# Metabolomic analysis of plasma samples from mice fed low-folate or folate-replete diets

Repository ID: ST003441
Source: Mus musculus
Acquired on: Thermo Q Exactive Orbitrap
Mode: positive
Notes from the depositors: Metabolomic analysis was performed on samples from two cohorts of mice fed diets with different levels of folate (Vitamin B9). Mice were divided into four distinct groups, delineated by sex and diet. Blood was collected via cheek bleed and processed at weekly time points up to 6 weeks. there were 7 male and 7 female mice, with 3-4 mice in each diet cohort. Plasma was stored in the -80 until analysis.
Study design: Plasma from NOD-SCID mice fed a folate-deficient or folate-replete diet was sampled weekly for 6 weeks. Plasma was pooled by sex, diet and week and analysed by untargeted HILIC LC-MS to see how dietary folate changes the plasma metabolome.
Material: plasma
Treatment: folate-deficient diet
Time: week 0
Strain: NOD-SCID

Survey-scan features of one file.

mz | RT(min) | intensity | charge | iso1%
876.274 | 17.86 | 2.6e5 | - | -
937.774 | 17.86 | 2.6e5 | - | -
877.746 | 17.86 | 2.4e5 | - | -
660.778 | 17.86 | 2.3e5 | - | -
750.301 | 17.86 | 2.2e5 | - | -
783.776 | 17.86 | 2.1e5 | - | -
317.997 | 17.86 | 1.8e5 | - | -
531.330 | 17.86 | 1.8e5 | - | -
550.838 | 17.87 | 1.2e6 | - | -
696.818 | 17.87 | 1.0e6 | - | -
711.755 | 17.87 | 9.7e5 | - | -
678.767 | 17.87 | 9.7e5 | - | -
572.804 | 17.87 | 9.3e5 | - | -
464.857 | 17.87 | 7.2e5 | - | -
274.922 | 17.87 | 6.2e5 | - | -
296.051 | 17.87 | 6.0e5 | - | -
875.774 | 17.87 | 5.9e5 | - | -
813.774 | 17.87 | 5.7e5 | - | -
128.964 | 17.87 | 5.2e5 | - | -
853.790 | 17.87 | 5.2e5 | - | -
917.765 | 17.87 | 4.4e5 | - | -
360.878 | 17.87 | 4.3e5 | - | -
837.719 | 17.87 | 4.3e5 | - | -
855.764 | 17.87 | 4.0e5 | - | -
888.737 | 17.87 | 3.7e5 | - | -
835.756 | 17.87 | 3.5e5 | - | -
169.980 | 17.87 | 3.4e5 | - | -
677.310 | 17.87 | 3.3e5 | 2 | 105
976.664 | 17.87 | 3.2e5 | - | -
593.330 | 17.87 | 3.0e5 | - | -
846.746 | 17.87 | 2.9e5 | - | -
582.338 | 17.87 | 2.8e5 | - | -
721.776 | 17.87 | 2.6e5 | - | -
274.792 | 17.87 | 2.5e5 | - | -
635.321 | 17.87 | 2.5e5 | - | -
413.873 | 17.87 | 2.4e5 | - | -
73.196 | 17.87 | 2.3e5 | - | -
666.321 | 17.87 | 2.2e5 | - | -
520.340 | 17.87 | 2.0e5 | - | -
316.920 | 17.87 | 2.0e5 | - | -
761.294 | 17.87 | 1.8e5 | - | -
72.758 | 17.87 | 1.7e5 | - | -
686.329 | 17.87 | 1.7e5 | - | -
928.756 | 17.89 | 1.1e6 | - | -
213.110 | 17.89 | 9.6e5 | - | -
583.810 | 17.89 | 9.5e5 | - | -
884.792 | 17.89 | 9.3e5 | - | -
718.801 | 17.89 | 8.9e5 | - | -
179.065 | 17.89 | 7.4e5 | - | -
643.837 | 17.89 | 7.4e5 | - | -
687.800 | 17.89 | 7.0e5 | - | -
870.700 | 17.89 | 6.8e5 | - | -
833.783 | 17.89 | 6.4e5 | - | -
959.752 | 17.89 | 5.7e5 | - | -
455.864 | 17.89 | 5.7e5 | - | -
886.764 | 17.89 | 5.5e5 | - | -
864.783 | 17.89 | 5.0e5 | - | -
948.763 | 17.89 | 4.1e5 | - | -
274.935 | 17.89 | 3.2e5 | - | -
292.920 | 17.89 | 3.2e5 | - | -
275.030 | 17.89 | 3.0e5 | - | -
758.816 | 17.89 | 2.8e5 | - | -
822.740 | 17.89 | 2.5e5 | - | -
540.349 | 17.89 | 2.5e5 | - | -
732.253 | 17.89 | 2.5e5 | - | -
842.800 | 17.89 | 2.4e5 | - | -
739.312 | 17.89 | 2.3e5 | 2 | 138
655.329 | 17.89 | 2.2e5 | - | -
212.089 | 17.89 | 2.0e5 | - | -
765.237 | 17.89 | 1.9e5 | - | -
102.974 | 17.89 | 1.9e5 | - | -
844.773 | 17.91 | 1.1e6 | - | -
603.819 | 17.91 | 1.1e6 | - | -
612.837 | 17.91 | 1.1e6 | - | -
488.838 | 17.91 | 1.0e6 | - | -
601.847 | 17.91 | 1.0e6 | - | -
826.738 | 17.91 | 9.8e5 | - | -
731.751 | 17.91 | 9.7e5 | - | -
685.827 | 17.91 | 9.4e5 | - | -
528.856 | 17.91 | 9.3e5 | - | -
477.846 | 17.91 | 9.1e5 | - | -
645.810 | 17.91 | 9.0e5 | - | -
749.800 | 17.91 | 8.9e5 | - | -
729.791 | 17.91 | 7.9e5 | - | -
171.099 | 17.91 | 7.8e5 | - | -
727.820 | 17.91 | 6.7e5 | - | -
656.801 | 17.91 | 6.2e5 | - | -
950.736 | 17.91 | 6.1e5 | - | -
895.783 | 17.91 | 5.5e5 | - | -
740.782 | 17.91 | 4.8e5 | - | -
815.743 | 17.91 | 4.6e5 | - | -
526.831 | 17.91 | 4.5e5 | - | -
939.746 | 17.91 | 3.7e5 | - | -
866.726 | 17.91 | 3.6e5 | - | -
795.736 | 17.91 | 3.4e5 | - | -
762.763 | 17.91 | 3.3e5 | - | -
708.311 | 17.91 | 3.2e5 | - | -
674.836 | 17.91 | 3.1e5 | - | -
248.931 | 17.91 | 3.1e5 | - | -
697.320 | 17.91 | 2.8e5 | - | -
